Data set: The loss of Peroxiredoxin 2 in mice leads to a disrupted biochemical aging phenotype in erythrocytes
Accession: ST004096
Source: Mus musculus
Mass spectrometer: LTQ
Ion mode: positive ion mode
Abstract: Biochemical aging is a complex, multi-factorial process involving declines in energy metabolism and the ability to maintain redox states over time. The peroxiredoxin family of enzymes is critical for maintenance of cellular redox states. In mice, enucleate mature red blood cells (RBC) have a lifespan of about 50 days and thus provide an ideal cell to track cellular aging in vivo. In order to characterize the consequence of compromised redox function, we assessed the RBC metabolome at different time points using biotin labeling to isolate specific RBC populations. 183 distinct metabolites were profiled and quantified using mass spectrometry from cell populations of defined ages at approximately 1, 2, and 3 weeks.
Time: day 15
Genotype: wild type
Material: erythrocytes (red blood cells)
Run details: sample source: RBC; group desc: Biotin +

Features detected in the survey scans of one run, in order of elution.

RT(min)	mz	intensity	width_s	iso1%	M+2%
0.24	410.6	1.1e4	6	-	-
0.38	411.8	1.2e4	12	-	-
0.53	164.2	3.0e4	4	-	-
0.54	149.0	4.7e4	4	-	-
0.54	234.1	4.1e4	4	-	-
0.54	136.3	2.7e4	9	-	-
0.54	163.0	2.4e4	4	-	-
0.54	120.2	1.9e4	4	-	-
0.54	167.0	7.0e4	4	-	-
0.54	394.4	4.6e4	3	-	-
0.54	179.0	2.0e4	6	-	-
0.54	134.1	1.5e4	4	-	-
0.55	150.3	5.4e4	4	-	-
0.55	166.2	5.1e4	4	-	-
0.55	139.0	4.9e4	4	-	-
0.55	235.1	1.5e4	5	-	-
0.55	132.2	1.1e4	4	-	-
0.55	104.4	1.1e4	5	-	-
0.56	119.0	7.3e4	4	-	-
0.56	138.1	2.9e4	4	-	-
0.56	411.4	1.0e4	2	-	-
0.56	133.0	7.7e4	4	-	-
0.56	164.9	5.8e4	4	-	-
0.58	146.2	5.5e4	5	-	-
0.59	173.1	3.7e4	11	-	-
0.59	298.2	2.8e4	5	33	-
0.59	356.9	1.6e4	2	-	-
0.59	273.1	1.3e4	2	-	-
0.59	424.9	1.1e4	3	-	-
0.59	221.0	2.1e4	3	-	-
0.59	255.2	1.6e4	4	-	-
0.59	289.0	1.2e4	3	-	-
0.59	508.7	1.1e4	2	-	-
0.60	524.7	1.0e4	2	-	-
0.60	498.7	2.8e4	5	-	-
0.61	582.7	5.8e4	4	-	-
0.61	938.5	1.4e4	3	-	-
0.61	379.8	1.2e4	4	-	-
0.62	177.1	4.9e4	5	-	-
0.62	430.8	4.3e4	4	-	-
